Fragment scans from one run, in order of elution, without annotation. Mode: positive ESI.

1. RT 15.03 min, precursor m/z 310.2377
over 50% | 310.236
4 to 15% | 114.091 176.099 202.090 243.156 278.946 279.142 280.171 294.912
up to 4% | 197.077

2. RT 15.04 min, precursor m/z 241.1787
over 50% | 241.179
15 to 50% | 183.137
4 to 15% | 81.032 139.074
up to 4% | 110.072 153.085 168.108

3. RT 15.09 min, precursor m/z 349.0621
over 50% | 349.062
up to 4% | 109.100 210.957 240.261 256.158 316.878 321.261 327.212 340.212

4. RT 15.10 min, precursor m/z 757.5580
over 50% | 757.558
4 to 15% | 752.423 755.824
up to 4% | 635.069 660.525 661.543 698.480 706.674 707.190 751.470

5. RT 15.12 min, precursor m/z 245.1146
over 50% | 245.115
4 to 15% | 212.825 213.024
up to 4% | 97.097 115.082 192.180 212.978 213.123 226.908 227.182

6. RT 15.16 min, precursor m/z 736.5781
over 50% | 736.579
4 to 15% | 617.565 665.482 685.406 686.540 708.627 721.759 732.366 734.309
up to 4% | 730.479

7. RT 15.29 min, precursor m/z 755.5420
over 50% | 755.541
4 to 15% | 221.135 372.376 739.501 752.304
up to 4% | 89.059 161.118 375.732 633.378 701.148

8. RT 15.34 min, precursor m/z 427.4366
over 50% | 427.436
15 to 50% | 395.408
4 to 15% | 183.216 297.303 339.345 395.019 395.184 401.980 411.769
up to 4% | 412.762

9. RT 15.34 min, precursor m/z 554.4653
over 50% | 554.464
4 to 15% | 200.172 272.179 353.219 458.057 477.800 521.499 522.795 548.615 550.428

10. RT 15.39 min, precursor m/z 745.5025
over 50% | 745.501
4 to 15% | 195.002 477.288 661.796 730.875 737.090 740.791 742.392
up to 4% | 278.167 734.581

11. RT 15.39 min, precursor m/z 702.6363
over 50% | 332.333 333.337
15 to 50% | 334.341
4 to 15% | 60.079 86.094 89.060 117.090 133.084 168.108 406.018

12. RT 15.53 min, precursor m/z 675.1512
over 50% | 675.151
15 to 50% | 207.065
4 to 15% | 67.015 80.948 184.077 208.072 281.085 295.168 347.687 473.118

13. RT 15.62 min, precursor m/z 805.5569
over 50% | 805.559
4 to 15% | 792.950
up to 4% | 146.982 475.456 489.270 623.505 738.001 788.408 799.436 801.604

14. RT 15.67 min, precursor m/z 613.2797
over 50% | 335.127
15 to 50% | 301.142
4 to 15% | 336.129

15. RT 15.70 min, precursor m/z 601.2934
over 50% | 335.127 601.290
4 to 15% | 336.129 585.710
up to 4% | 323.211

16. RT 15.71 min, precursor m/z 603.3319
over 50% | 335.126
15 to 50% | 291.194 291.231 336.131
4 to 15% | 58.066 115.071 124.083 259.118 265.145 292.233

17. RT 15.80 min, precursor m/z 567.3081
over 50% | 567.309
15 to 50% | 301.141
4 to 15% | 289.153 371.221
up to 4% | 302.151 432.734 534.879 535.045 536.373 557.461

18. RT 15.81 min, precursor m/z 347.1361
over 50% | 216.999
15 to 50% | 235.010
4 to 15% | 91.054 173.010 217.992 291.069

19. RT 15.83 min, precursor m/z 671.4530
over 50% | 393.298
15 to 50% | 301.144 394.302
4 to 15% | 89.060 133.085 325.112

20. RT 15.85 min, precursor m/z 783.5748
over 50% | 184.074
15 to 50% | 185.077 783.571
4 to 15% | 146.981 724.499

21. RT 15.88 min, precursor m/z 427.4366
over 50% | 427.435
4 to 15% | 339.344 395.406
up to 4% | 113.076 332.963 333.241 395.114 409.377 411.761 412.775

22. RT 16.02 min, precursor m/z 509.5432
over 50% | 509.543
15 to 50% | 337.276
4 to 15% | 81.072 214.253 215.259 242.284 270.317
up to 4% | 64.980 71.084 497.372

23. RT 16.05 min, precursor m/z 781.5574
over 50% | 781.558
4 to 15% | 184.075
up to 4% | 135.098 182.783 439.933 553.457 756.550 757.537 771.510 776.587

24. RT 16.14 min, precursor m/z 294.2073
over 50% | 294.204
15 to 50% | 112.035 276.199
4 to 15% | 276.218

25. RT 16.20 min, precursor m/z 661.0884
over 50% | 661.088
4 to 15% | 233.009 401.737 526.267
up to 4% | 104.107 307.224 401.954 543.180 591.163 647.773

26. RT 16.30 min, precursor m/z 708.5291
over 50% | 708.536
4 to 15% | 184.074 705.212
up to 4% | 87.094 453.468 550.476 556.805 663.465 664.051 676.213

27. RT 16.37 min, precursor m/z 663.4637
over 50% | 495.268 551.332 607.391
15 to 50% | 439.207
4 to 15% | 305.232 383.133 479.330 552.329 608.412 639.944

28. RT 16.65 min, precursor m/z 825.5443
over 50% | 757.556
15 to 50% | 146.983 574.487 698.483
4 to 15% | 136.074 184.074 479.335 697.473 756.565 825.556

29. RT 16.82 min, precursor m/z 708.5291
over 50% | 184.073
15 to 50% | 185.076 186.077 495.269 551.330 607.393 663.453
4 to 15% | 70.073 104.107 664.459

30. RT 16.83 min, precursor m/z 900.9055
over 50% | 447.430 448.433 475.462 476.467
4 to 15% | 687.442 832.582

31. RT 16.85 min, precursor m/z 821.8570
over 50% | 397.417 425.449
15 to 50% | 754.539
4 to 15% | 73.065 89.060 146.980 398.420 571.468 695.468 818.529

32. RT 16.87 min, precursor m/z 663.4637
over 50% | 495.267 551.331 607.393
4 to 15% | 99.117 177.111 383.135 439.204 496.274 497.382 552.336

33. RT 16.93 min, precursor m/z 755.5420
over 50% | 755.541
up to 4% | 572.482 590.982 696.486 722.778 737.505 744.730

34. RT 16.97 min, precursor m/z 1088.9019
over 50% | 425.448 426.452
15 to 50% | 664.481
4 to 15% | 608.397 663.467 756.554

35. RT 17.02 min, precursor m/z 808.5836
over 50% | 184.074
15 to 50% | 808.585
4 to 15% | 146.983 185.079 625.521 749.512

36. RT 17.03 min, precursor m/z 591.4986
over 50% | 591.497
15 to 50% | 307.272
4 to 15% | 82.073 221.138 293.176 408.255 532.251 567.767 570.299
up to 4% | 392.364

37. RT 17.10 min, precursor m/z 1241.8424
over 50% | 756.553 757.557
15 to 50% | 698.479
4 to 15% | 146.984 573.488 697.480 758.558

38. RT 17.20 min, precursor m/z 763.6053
over 50% | 184.075
15 to 50% | 185.078
4 to 15% | 86.095 425.450 426.451 578.524 623.499 763.601

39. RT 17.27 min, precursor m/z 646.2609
over 50% | 646.261
15 to 50% | 89.060 149.130 518.300
4 to 15% | 133.087 205.054 240.104 251.129 263.120 614.691

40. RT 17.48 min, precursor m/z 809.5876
over 50% | 809.589
up to 4% | 184.072 185.073 542.320 751.515 755.532 756.538 787.313 800.650 807.564

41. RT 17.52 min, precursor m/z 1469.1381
over 50% | 184.073 1469.137
15 to 50% | 734.569 735.574
4 to 15% | 749.590
up to 4% | 105.112 732.552 748.581

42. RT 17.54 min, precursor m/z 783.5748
over 50% | 184.074
15 to 50% | 185.077 783.573
4 to 15% | 724.496

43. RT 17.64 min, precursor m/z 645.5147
over 50% | 57.071 484.374
15 to 50% | 483.370 498.383
4 to 15% | 99.115 100.121 177.115 358.267 372.279 497.383

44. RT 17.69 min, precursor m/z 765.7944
over 50% | 369.385 397.417
15 to 50% | 478.330
4 to 15% | 86.095 184.073 370.394 398.425 624.505 637.429

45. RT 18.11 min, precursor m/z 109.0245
over 50% | 109.025
15 to 50% | 76.928 79.014
4 to 15% | 84.961 89.015 92.986 99.976
up to 4% | 76.996 101.006 107.008

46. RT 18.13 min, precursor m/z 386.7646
over 50% | 295.195
15 to 50% | 86.096 293.181
4 to 15% | 109.099 125.000 130.157 163.015 173.119 294.182 296.197

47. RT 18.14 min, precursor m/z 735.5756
over 50% | 184.074
4 to 15% | 185.075 735.581

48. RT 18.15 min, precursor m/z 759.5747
over 50% | 184.073
4 to 15% | 57.070 84.043 124.997 153.088 185.079 291.177 445.269 727.965 759.569

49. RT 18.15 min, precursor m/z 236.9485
over 50% | 236.948
15 to 50% | 204.888
4 to 15% | 191.001 204.966 205.001 218.936 218.998
up to 4% | 172.931 192.935 204.798

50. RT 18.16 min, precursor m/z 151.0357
over 50% | 151.036
15 to 50% | 133.027
4 to 15% | 84.960 86.957 103.011 116.988 118.985 127.972 132.958 132.980

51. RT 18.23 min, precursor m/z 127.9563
over 50% | 81.951 113.961 127.957
15 to 50% | 70.978 90.903 97.002 99.927 109.984
4 to 15% | 84.029 99.957

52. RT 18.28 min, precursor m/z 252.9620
over 50% | 252.959
15 to 50% | 206.977 220.863 221.919 237.908
4 to 15% | 220.937 221.017 221.112 234.945 235.092

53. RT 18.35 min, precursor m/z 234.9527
over 50% | 84.961 216.942
15 to 50% | 51.940 100.947 139.955 150.914 170.934 172.931 188.944 190.944

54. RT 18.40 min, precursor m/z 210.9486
over 50% | 178.958 192.938
15 to 50% | 84.960 116.960 134.970 141.921 149.942 167.898 173.910
4 to 15% | 178.900

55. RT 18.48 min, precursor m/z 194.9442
over 50% | 84.960 177.033
15 to 50% | 113.060 114.957 146.937 147.019 162.941 162.993 176.957 176.985

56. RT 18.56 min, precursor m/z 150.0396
over 50% | 117.972 117.990 119.986 150.040
15 to 50% | 84.959 87.961 102.948 116.987
4 to 15% | 99.961 119.950

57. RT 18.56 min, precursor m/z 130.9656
over 50% | 84.960
15 to 50% | 86.973 130.965
4 to 15% | 103.001

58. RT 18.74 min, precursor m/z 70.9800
over 50% | 71.050
15 to 50% | 70.981
4 to 15% | 70.942 71.085

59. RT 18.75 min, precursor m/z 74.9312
over 50% | 74.931
4 to 15% | 60.987 65.957 65.976
up to 4% | 70.429

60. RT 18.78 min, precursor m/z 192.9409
over 50% | 84.959
15 to 50% | 88.989 128.966 131.009 131.932 160.984 174.961
4 to 15% | 107.010 116.977 118.928

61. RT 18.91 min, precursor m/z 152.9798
over 50% | 88.953 90.995 105.011 121.003 122.970
15 to 50% | 102.951 104.956 116.933 120.955 134.941

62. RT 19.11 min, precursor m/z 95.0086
over 50% | 95.008
15 to 50% | 76.929
4 to 15% | 60.984 76.995
up to 4% | 64.997 75.000 80.994 92.992

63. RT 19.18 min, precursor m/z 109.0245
over 50% | 109.025
15 to 50% | 79.014
4 to 15% | 82.943 90.980
up to 4% | 76.996 80.961 80.991 84.962

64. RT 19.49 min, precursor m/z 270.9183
over 50% | 202.915 224.908 252.908
15 to 50% | 84.959 194.959 214.857 214.945 221.889 234.945 251.955

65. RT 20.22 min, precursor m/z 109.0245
over 50% | 109.024
15 to 50% | 79.017 90.980
4 to 15% | 76.927 77.000 80.920 80.991 84.960
up to 4% | 56.889

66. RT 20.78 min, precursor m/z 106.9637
over 50% | 75.002 88.953
15 to 50% | 59.007 60.987 70.980 89.019
4 to 15% | 60.974 77.019 78.984

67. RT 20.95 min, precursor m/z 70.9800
over 50% | 71.049
15 to 50% | 70.981
up to 4% | 71.094 71.201

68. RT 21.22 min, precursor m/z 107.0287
over 50% | 107.029
15 to 50% | 75.002 88.953 88.990 97.960
4 to 15% | 59.008 70.979 77.016
up to 4% | 58.958 78.997

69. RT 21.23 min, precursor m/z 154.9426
over 50% | 123.004 136.931
15 to 50% | 136.982
4 to 15% | 62.988 80.992 101.006 122.928 122.948 126.988 137.008

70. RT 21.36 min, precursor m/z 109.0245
over 50% | 109.024
15 to 50% | 79.013 90.980
4 to 15% | 76.927 80.950 80.994 89.958 90.903 99.971 107.007

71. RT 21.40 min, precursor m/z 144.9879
over 50% | 84.959
15 to 50% | 98.987 101.986 115.969 126.999 130.934
4 to 15% | 100.953 101.008 112.934 142.906

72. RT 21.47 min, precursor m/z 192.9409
over 50% | 84.960
15 to 50% | 74.950 79.984 100.931 100.954 174.975
4 to 15% | 128.965 142.991 147.910 156.959

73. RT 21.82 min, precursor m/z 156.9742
over 50% | 138.963 156.974
15 to 50% | 108.985
4 to 15% | 96.996 128.907 128.932 128.992 133.964 138.926 139.011

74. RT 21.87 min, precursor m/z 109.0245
over 50% | 60.986 76.999 79.012
15 to 50% | 62.980 64.998 81.960 90.979 105.003
4 to 15% | 58.950 90.902

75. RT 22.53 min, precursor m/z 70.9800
over 50% | 70.981
15 to 50% | 50.000
4 to 15% | 53.036

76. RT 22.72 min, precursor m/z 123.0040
over 50% | 123.004
15 to 50% | 95.009
4 to 15% | 60.986 78.984 102.971
up to 4% | 85.944 92.992 94.955

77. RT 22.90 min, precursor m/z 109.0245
over 50% | 109.025
15 to 50% | 80.994
4 to 15% | 62.998 79.012 79.020 90.979 99.971 107.008
up to 4% | 76.928 90.903

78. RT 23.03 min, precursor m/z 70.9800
over 50% | 70.981
up to 4% | 50.001

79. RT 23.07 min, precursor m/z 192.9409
over 50% | 192.941
15 to 50% | 84.958 174.972 174.999
4 to 15% | 116.964 121.018 146.937 146.977 172.936 174.931

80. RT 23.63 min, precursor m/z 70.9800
over 50% | 70.981
15 to 50% | 53.039
4 to 15% | 51.020

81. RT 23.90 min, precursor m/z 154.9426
over 50% | 123.003 136.931
15 to 50% | 154.945
4 to 15% | 84.958 88.952 122.929 124.963 136.966 136.982 137.020

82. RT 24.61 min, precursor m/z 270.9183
over 50% | 270.918
15 to 50% | 252.952
4 to 15% | 192.859 225.922 252.859 252.915
up to 4% | 192.870 225.954 252.998

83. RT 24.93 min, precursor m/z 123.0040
over 50% | 123.004
15 to 50% | 95.007
4 to 15% | 78.948 86.992 92.995 94.953 104.965 105.003 108.946
up to 4% | 75.000

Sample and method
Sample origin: Mus musculus
MS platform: 6545 Q-TOF LC/MS
Study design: Bronchoalveolar lavage fluid from mice with or without induced acute respiratory distress syndrome was analysed by untargeted metabolomics. ARDS mice were treated with engineered extracellular vesicles carrying IL-10 or IL-4, and compared with sham-treated and LPS-only mice and with healthy controls.
Extract: chloroform-methanol-water (1:3:1)
Health: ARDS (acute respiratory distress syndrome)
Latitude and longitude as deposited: 40.00 N, 83.02 W
Material: bronchoalveolar lavage fluid
Treatment: LPS, no vesicle treatment
Study: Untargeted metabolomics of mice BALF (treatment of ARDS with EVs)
